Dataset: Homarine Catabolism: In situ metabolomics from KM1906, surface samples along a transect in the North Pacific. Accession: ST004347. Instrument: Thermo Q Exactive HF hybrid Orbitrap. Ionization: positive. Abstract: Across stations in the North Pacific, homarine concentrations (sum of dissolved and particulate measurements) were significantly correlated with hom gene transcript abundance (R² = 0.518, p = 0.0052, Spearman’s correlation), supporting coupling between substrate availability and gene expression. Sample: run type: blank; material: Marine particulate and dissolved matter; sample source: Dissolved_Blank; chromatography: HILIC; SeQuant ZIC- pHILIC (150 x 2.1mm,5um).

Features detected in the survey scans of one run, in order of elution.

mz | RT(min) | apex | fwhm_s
158.097 | 5.93 | 1.6e4 | 7
84.058 | 5.95 | 3.2e4 | 8
225.066 | 5.95 | 1.9e4 | 21
123.117 | 5.95 | 1.8e4 | 17
318.301 | 5.95 | 1.6e4 | 38
113.035 | 5.96 | 7.9e4 | 30
286.213 | 5.96 | 2.6e4 | 53
156.102 | 5.96 | 1.6e4 | 8
126.055 | 5.98 | 6.6e4 | 26
289.249 | 5.98 | 2.6e4 | 73
218.212 | 5.98 | 1.9e4 | 75
93.041 | 5.99 | 5.6e4 | 39
146.092 | 5.99 | 2.5e4 | 7
302.306 | 5.99 | 2.2e4 | 8
416.374 | 5.99 | 2.0e4 | 25
153.091 | 5.99 | 1.7e4 | 19
167.107 | 6.01 | 1.8e4 | 20
371.327 | 6.03 | 1.8e4 | 11
391.961 | 6.03 | 1.6e4 | 19
183.169 | 6.04 | 2.1e4 | 71
212.165 | 6.04 | 1.7e4 | 26
193.134 | 6.06 | 2.1e4 | 76
354.994 | 6.06 | 1.8e4 | 20
195.027 | 6.07 | 6.2e4 | 31
108.045 | 6.07 | 3.4e4 | 44
128.144 | 6.09 | 2.2e4 | 50
149.117 | 6.09 | 1.6e4 | 13
214.062 | 6.10 | 4.3e4 | 8
144.081 | 6.10 | 2.4e4 | 12
126.128 | 6.10 | 2.1e4 | 35
175.140 | 6.10 | 1.9e4 | 26
112.062 | 6.12 | 1.2e5 | 15
120.056 | 6.12 | 3.4e4 | 13
85.052 | 6.12 | 2.4e4 | 11
137.108 | 6.12 | 1.9e4 | 59
125.082 | 6.12 | 1.7e4 | 19
106.066 | 6.12 | 1.7e4 | 26
105.070 | 6.12 | 1.6e4 | 18
158.081 | 6.12 | 1.6e4 | 11
126.055 | 6.13 | 1.1e5 | 10
208.170 | 6.13 | 2.0e4 | 7
288.254 | 6.13 | 1.7e4 | 17
128.131 | 6.15 | 8.7e4 | 16
109.076 | 6.15 | 2.6e4 | 74
120.081 | 6.15 | 2.4e4 | 15
128.107 | 6.15 | 2.0e4 | 60
297.042 | 6.15 | 1.8e4 | 13
104.107 | 6.15 | 1.7e4 | 7
709.516 | 6.18 | 1.8e4 | 7
302.306 | 6.18 | 1.7e4 | 29
127.125 | 6.20 | 2.3e4 | 26
262.144 | 6.20 | 2.0e4 | 77
199.054 | 6.20 | 1.8e4 | 23
126.055 | 6.21 | 1.1e5 | 7
96.056 | 6.21 | 3.8e4 | 14
240.066 | 6.21 | 3.2e4 | 41
147.081 | 6.21 | 2.2e4 | 63
227.291 | 6.21 | 1.9e4 | 15
399.892 | 6.23 | 1.8e4 | 18
222.149 | 6.24 | 1.8e4 | 57
460.270 | 6.24 | 1.7e4 | 8
164.046 | 6.26 | 5.0e4 | 33
178.061 | 6.26 | 2.8e4 | 46
162.066 | 6.26 | 2.0e4 | 40
165.139 | 6.26 | 1.8e4 | 77
95.019 | 6.27 | 1.8e4 | 35
104.037 | 6.27 | 1.7e4 | 18
128.131 | 6.29 | 9.7e4 | 13
173.130 | 6.29 | 2.7e4 | 15
227.201 | 6.29 | 1.7e4 | 56
493.328 | 6.29 | 1.7e4 | 39
123.041 | 6.29 | 1.6e4 | 17
126.055 | 6.31 | 1.2e5 | 6
140.959 | 6.31 | 4.4e4 | 31
91.051 | 6.31 | 2.3e4 | 89
306.181 | 6.31 | 1.9e4 | 28
122.060 | 6.31 | 1.8e4 | 24
217.159 | 6.31 | 1.8e4 | 8
230.045 | 6.32 | 1.8e4 | 32
199.049 | 6.35 | 2.0e4 | 30
198.149 | 6.35 | 2.0e4 | 47
127.050 | 6.37 | 7.5e4 | 44
149.071 | 6.37 | 2.4e4 | 45
243.055 | 6.37 | 2.2e4 | 54
124.076 | 6.37 | 1.7e4 | 31
140.082 | 6.37 | 1.6e4 | 10
190.069 | 6.38 | 3.0e4 | 32
243.207 | 6.38 | 2.2e4 | 60
117.111 | 6.38 | 2.1e4 | 61
382.130 | 6.38 | 1.6e4 | 22
211.200 | 6.38 | 1.6e4 | 10
228.102 | 6.40 | 2.7e4 | 19
88.113 | 6.41 | 1.3e5 | 36
297.042 | 6.41 | 2.0e4 | 13
315.301 | 6.45 | 5.1e4 | 41
126.055 | 6.46 | 1.1e5 | 10
230.056 | 6.48 | 2.6e4 | 58
358.234 | 6.48 | 1.7e4 | 42
246.243 | 6.49 | 2.0e4 | 43
416.374 | 6.49 | 1.6e4 | 15
128.071 | 6.52 | 1.6e4 | 29
98.097 | 6.54 | 1.2e5 | 194
180.066 | 6.54 | 2.6e4 | 45
113.071 | 6.54 | 2.4e4 | 32
212.165 | 6.55 | 1.6e4 | 7
73.066 | 6.57 | 2.0e4 | 49
192.102 | 6.59 | 6.6e4 | 39
211.108 | 6.59 | 3.1e4 | 53
84.058 | 6.60 | 2.7e4 | 37
493.328 | 6.60 | 1.7e4 | 17
229.061 | 6.60 | 1.7e4 | 16
126.075 | 6.62 | 2.3e4 | 65
137.046 | 6.63 | 3.8e4 | 33
141.034 | 6.67 | 1.6e4 | 24
140.082 | 6.67 | 1.6e4 | 15
230.175 | 6.67 | 1.6e4 | 23
343.154 | 6.68 | 2.1e4 | 38
183.149 | 6.70 | 2.3e4 | 51
84.057 | 6.70 | 2.0e4 | 29
206.045 | 6.70 | 1.7e4 | 26
155.045 | 6.70 | 1.7e4 | 12
167.082 | 6.70 | 1.6e4 | 21
84.081 | 6.70 | 1.6e4 | 7
136.040 | 6.71 | 2.7e4 | 44
125.082 | 6.71 | 1.7e4 | 19
190.964 | 6.74 | 3.2e4 | 24
141.066 | 6.76 | 1.0e5 | 28
188.966 | 6.76 | 4.0e4 | 21
225.033 | 6.76 | 2.4e4 | 18
71.069 | 6.76 | 2.2e4 | 17
226.211 | 6.76 | 1.9e4 | 67
142.086 | 6.78 | 2.3e4 | 50
141.983 | 6.78 | 1.8e4 | 82
250.086 | 6.79 | 4.1e4 | 28
322.910 | 6.81 | 2.1e4 | 62
85.051 | 6.81 | 1.9e4 | 19
136.062 | 6.81 | 1.8e4 | 46
312.230 | 6.82 | 1.7e4 | 7
155.107 | 6.84 | 2.2e4 | 29
239.081 | 6.84 | 1.9e4 | 7
82.066 | 6.84 | 1.7e4 | 14
354.994 | 6.84 | 1.7e4 | 39
179.045 | 6.85 | 4.1e4 | 42
153.074 | 6.85 | 3.0e4 | 23
242.045 | 6.85 | 2.8e4 | 41
132.066 | 6.85 | 1.8e4 | 30
113.071 | 6.85 | 1.8e4 | 26
133.105 | 6.85 | 1.6e4 | 16
155.053 | 6.87 | 3.3e4 | 36
209.043 | 6.87 | 2.5e4 | 9
382.130 | 6.87 | 2.1e4 | 26
158.081 | 6.87 | 2.0e4 | 42
186.185 | 6.87 | 1.9e4 | 24
209.013 | 6.87 | 1.9e4 | 20
174.113 | 6.87 | 1.7e4 | 31
164.971 | 6.87 | 1.7e4 | 15
166.975 | 6.89 | 2.0e4 | 57
388.212 | 6.89 | 1.9e4 | 18
156.102 | 6.89 | 1.7e4 | 9
155.045 | 6.89 | 1.7e4 | 11
273.254 | 6.90 | 2.1e4 | 25
128.144 | 6.92 | 1.8e4 | 13
230.065 | 6.92 | 1.7e4 | 20
168.158 | 6.92 | 1.6e4 | 30
118.052 | 6.93 | 6.1e4 | 8
141.038 | 6.93 | 2.2e4 | 13
267.077 | 6.93 | 2.0e4 | 50
261.144 | 6.93 | 1.6e4 | 9
65.027 | 6.95 | 1.6e4 | 22
399.891 | 6.96 | 2.0e4 | 34
274.274 | 6.98 | 1.2e5 | 4
336.326 | 6.98 | 1.0e5 | 4
142.080 | 6.98 | 8.2e4 | 4
146.060 | 6.98 | 8.1e4 | 5
230.248 | 6.98 | 7.7e4 | 83
424.264 | 6.98 | 7.2e4 | 6
355.368 | 6.98 | 5.8e4 | 5
384.403 | 6.98 | 5.7e4 | 21
181.061 | 6.98 | 4.6e4 | 30
288.290 | 6.98 | 4.1e4 | 10
384.359 | 6.98 | 4.0e4 | 4
155.082 | 6.98 | 3.7e4 | 25
147.055 | 6.98 | 3.3e4 | 14
162.113 | 6.98 | 3.1e4 | 28
195.122 | 6.98 | 2.9e4 | 21
316.285 | 6.98 | 2.8e4 | 22
170.154 | 6.98 | 2.5e4 | 34
162.055 | 6.98 | 2.1e4 | 8
428.276 | 6.98 | 2.0e4 | 12
199.054 | 6.98 | 1.9e4 | 18
180.045 | 6.98 | 1.9e4 | 30
208.170 | 6.98 | 1.9e4 | 15
284.295 | 6.98 | 1.9e4 | 13
302.306 | 6.98 | 1.7e4 | 9
225.208 | 6.99 | 1.2e5 | 166
213.160 | 6.99 | 2.6e4 | 34
137.071 | 6.99 | 2.4e4 | 29
206.056 | 6.99 | 2.4e4 | 50
101.080 | 6.99 | 2.0e4 | 17
127.073 | 7.02 | 1.1e5 | 47
137.108 | 7.02 | 1.8e4 | 13
98.072 | 7.04 | 1.0e5 | 12
138.019 | 7.04 | 1.8e4 | 25
354.994 | 7.04 | 1.7e4 | 6
112.051 | 7.06 | 9.2e4 | 27
164.071 | 7.06 | 3.4e4 | 22
116.052 | 7.07 | 9.3e4 | 19
114.055 | 7.07 | 3.1e4 | 33
457.069 | 7.07 | 2.6e4 | 10
231.077 | 7.07 | 2.6e4 | 34
240.919 | 7.07 | 2.4e4 | 35
142.004 | 7.07 | 1.8e4 | 26
199.049 | 7.07 | 1.8e4 | 26
151.097 | 7.07 | 1.8e4 | 10
99.025 | 7.07 | 1.7e4 | 16
245.981 | 7.09 | 5.8e4 | 24
445.165 | 7.09 | 1.7e4 | 9
161.012 | 7.10 | 2.3e4 | 14
180.057 | 7.10 | 1.7e4 | 12
136.062 | 7.10 | 1.7e4 | 6
287.007 | 7.12 | 6.1e4 | 29
121.040 | 7.13 | 9.0e4 | 27
233.090 | 7.13 | 6.5e4 | 13
136.051 | 7.13 | 4.9e4 | 13
100.040 | 7.13 | 2.3e4 | 40
230.085 | 7.13 | 2.2e4 | 20
108.081 | 7.13 | 2.1e4 | 80
313.177 | 7.13 | 2.0e4 | 9
195.077 | 7.13 | 1.8e4 | 6
165.066 | 7.15 | 3.3e4 | 22
269.057 | 7.15 | 2.7e4 | 28
182.045 | 7.15 | 2.6e4 | 20
536.166 | 7.15 | 2.4e4 | 16
157.170 | 7.15 | 2.4e4 | 58
243.207 | 7.15 | 2.2e4 | 18
147.081 | 7.15 | 2.1e4 | 23
136.076 | 7.15 | 2.1e4 | 27
213.094 | 7.15 | 1.8e4 | 33
160.039 | 7.15 | 1.7e4 | 10
680.481 | 7.16 | 2.2e4 | 23
199.127 | 7.18 | 2.6e4 | 28
225.135 | 7.18 | 2.2e4 | 17
225.066 | 7.18 | 2.2e4 | 23
128.071 | 7.19 | 1.8e4 | 18
313.144 | 7.21 | 7.5e4 | 605
222.113 | 7.21 | 2.2e4 | 20
157.097 | 7.21 | 2.1e4 | 27
229.073 | 7.22 | 4.2e4 | 46
154.086 | 7.22 | 2.3e4 | 66
181.122 | 7.24 | 3.1e4 | 13
478.866 | 7.24 | 2.9e4 | 19
168.029 | 7.24 | 2.3e4 | 5
97.085 | 7.25 | 1.0e5 | 89
391.961 | 7.25 | 2.5e4 | 43
80.050 | 7.27 | 8.7e4 | 39
162.985 | 7.27 | 3.8e4 | 12
63.064 | 7.27 | 2.7e4 | 12
86.097 | 7.28 | 4.6e4 | 11
137.057 | 7.28 | 4.5e4 | 12
123.056 | 7.28 | 4.2e4 | 15
107.061 | 7.28 | 3.9e4 | 14
295.080 | 7.28 | 2.3e4 | 14
332.186 | 7.28 | 2.3e4 | 12
97.040 | 7.30 | 7.4e4 | 14
96.056 | 7.30 | 6.8e4 | 8
69.045 | 7.30 | 4.9e4 | 14
120.056 | 7.30 | 4.8e4 | 18
85.052 | 7.30 | 4.3e4 | 19
240.919 | 7.30 | 3.9e4 | 12
163.001 | 7.30 | 3.3e4 | 20
109.102 | 7.30 | 3.2e4 | 12
183.161 | 7.30 | 2.7e4 | 31
357.099 | 7.30 | 2.5e4 | 98
139.988 | 7.31 | 5.5e4 | 110
206.140 | 7.31 | 4.1e4 | 78
222.149 | 7.31 | 4.0e4 | 19
118.420 | 7.31 | 3.5e4 | 9
316.189 | 7.31 | 3.0e4 | 8
148.112 | 7.31 | 2.9e4 | 16
75.094 | 7.31 | 2.5e4 | 31
100.937 | 7.33 | 7.5e4 | 21
265.177 | 7.33 | 4.2e4 | 21
90.917 | 7.33 | 3.9e4 | 15
84.056 | 7.33 | 3.4e4 | 25
208.935 | 7.33 | 3.2e4 | 25
68.050 | 7.33 | 3.1e4 | 11
164.137 | 7.33 | 2.7e4 | 34
67.042 | 7.33 | 2.4e4 | 5
97.077 | 7.34 | 8.4e4 | 144
250.051 | 7.34 | 6.2e4 | 78
73.077 | 7.34 | 6.0e4 | 58
111.056 | 7.34 | 4.7e4 | 28
227.287 | 7.34 | 4.6e4 | 22
105.043 | 7.34 | 4.2e4 | 9
73.085 | 7.34 | 3.8e4 | 29
122.060 | 7.34 | 3.7e4 | 37
108.045 | 7.34 | 3.3e4 | 6
204.066 | 7.36 | 1.0e5 | 38
219.040 | 7.36 | 5.7e4 | 21
369.135 | 7.36 | 4.8e4 | 27
181.646 | 7.36 | 4.8e4 | 18
112.087 | 7.36 | 4.1e4 | 35
136.994 | 7.36 | 4.0e4 | 22
148.097 | 7.36 | 3.5e4 | 11
382.877 | 7.36 | 3.4e4 | 24
84.058 | 7.36 | 3.0e4 | 13
165.988 | 7.37 | 8.1e4 | 18
103.087 | 7.37 | 5.6e4 | 24
180.380 | 7.37 | 4.6e4 | 14
140.144 | 7.37 | 3.6e4 | 10
150.965 | 7.39 | 3.2e4 | 19
168.066 | 7.40 | 1.2e5 | 42
119.992 | 7.40 | 1.2e5 | 17
142.080 | 7.40 | 4.7e4 | 14
354.099 | 7.40 | 4.2e4 | 12
104.969 | 7.40 | 3.9e4 | 14
171.138 | 7.40 | 3.6e4 | 5
445.165 | 7.40 | 3.3e4 | 13
240.142 | 7.42 | 6.1e4 | 98
256.059 | 7.42 | 4.9e4 | 29
126.053 | 7.42 | 4.3e4 | 10
188.027 | 7.42 | 3.8e4 | 23
138.066 | 7.42 | 3.8e4 | 16
181.140 | 7.42 | 3.4e4 | 4
124.021 | 7.42 | 3.2e4 | 11
145.995 | 7.42 | 3.0e4 | 15
156.150 | 7.42 | 2.9e4 | 29
150.027 | 7.42 | 2.8e4 | 28
186.185 | 7.42 | 2.3e4 | 7
118.421 | 7.43 | 5.5e4 | 13
117.754 | 7.43 | 5.1e4 | 23
436.343 | 7.43 | 4.3e4 | 16
115.948 | 7.43 | 4.2e4 | 24
212.212 | 7.43 | 3.4e4 | 18
122.097 | 7.43 | 3.3e4 | 62
141.114 | 7.45 | 1.2e5 | 85
234.186 | 7.45 | 4.0e4 | 26
60.058 | 7.45 | 3.9e4 | 54
155.107 | 7.45 | 2.4e4 | 9
241.155 | 7.46 | 9.1e4 | 266
177.066 | 7.46 | 9.1e4 | 10
227.289 | 7.46 | 5.1e4 | 9
205.061 | 7.46 | 4.7e4 | 81
322.911 | 7.46 | 4.0e4 | 19
160.039 | 7.46 | 3.9e4 | 8
172.097 | 7.46 | 3.4e4 | 18
125.108 | 7.48 | 5.9e4 | 85
234.918 | 7.48 | 5.2e4 | 45
150.055 | 7.48 | 4.0e4 | 28
318.028 | 7.48 | 3.1e4 | 14
312.041 | 7.49 | 6.3e4 | 102
216.095 | 7.49 | 5.8e4 | 14
329.280 | 7.49 | 4.9e4 | 116
133.134 | 7.49 | 3.9e4 | 92
384.359 | 7.49 | 3.3e4 | 21
98.985 | 7.49 | 2.8e4 | 19
112.040 | 7.51 | 9.2e4 | 25
140.034 | 7.51 | 8.3e4 | 18
313.996 | 7.51 | 5.5e4 | 53
126.105 | 7.51 | 4.8e4 | 7
335.979 | 7.51 | 4.7e4 | 80
244.061 | 7.51 | 4.7e4 | 8
202.086 | 7.51 | 4.3e4 | 14
126.055 | 7.51 | 3.9e4 | 12
117.139 | 7.51 | 3.6e4 | 25
182.045 | 7.51 | 2.6e4 | 10
199.127 | 7.53 | 3.7e4 | 9
195.077 | 7.53 | 3.1e4 | 17
193.095 | 7.53 | 3.1e4 | 36
199.054 | 7.53 | 3.0e4 | 11
100.051 | 7.53 | 3.0e4 | 27
176.140 | 7.54 | 1.1e5 | 18
60.065 | 7.54 | 9.1e4 | 62
123.103 | 7.54 | 6.7e4 | 17
67.042 | 7.54 | 4.2e4 | 10
105.045 | 7.54 | 3.4e4 | 88
315.301 | 7.54 | 3.0e4 | 30
84.081 | 7.54 | 2.1e4 | 9
357.099 | 7.56 | 3.3e4 | 16
193.061 | 7.56 | 2.7e4 | 36
285.201 | 7.57 | 3.1e4 | 10
190.069 | 7.57 | 2.1e4 | 9
118.154 | 7.59 | 4.1e4 | 6
178.986 | 7.59 | 3.8e4 | 13
86.097 | 7.59 | 3.6e4 | 20
193.134 | 7.59 | 3.1e4 | 13
105.069 | 7.59 | 2.3e4 | 12
286.118 | 7.59 | 2.2e4 | 77
155.054 | 7.60 | 1.1e5 | 15
87.094 | 7.60 | 1.1e5 | 18
261.121 | 7.60 | 7.8e4 | 42
190.061 | 7.60 | 6.5e4 | 22
133.072 | 7.60 | 5.8e4 | 19
257.153 | 7.60 | 4.2e4 | 49
171.138 | 7.60 | 3.3e4 | 20
288.290 | 7.60 | 2.9e4 | 18
158.137 | 7.60 | 2.0e4 | 12
256.166 | 7.62 | 3.1e4 | 49
213.160 | 7.62 | 3.1e4 | 18
536.167 | 7.62 | 2.8e4 | 6
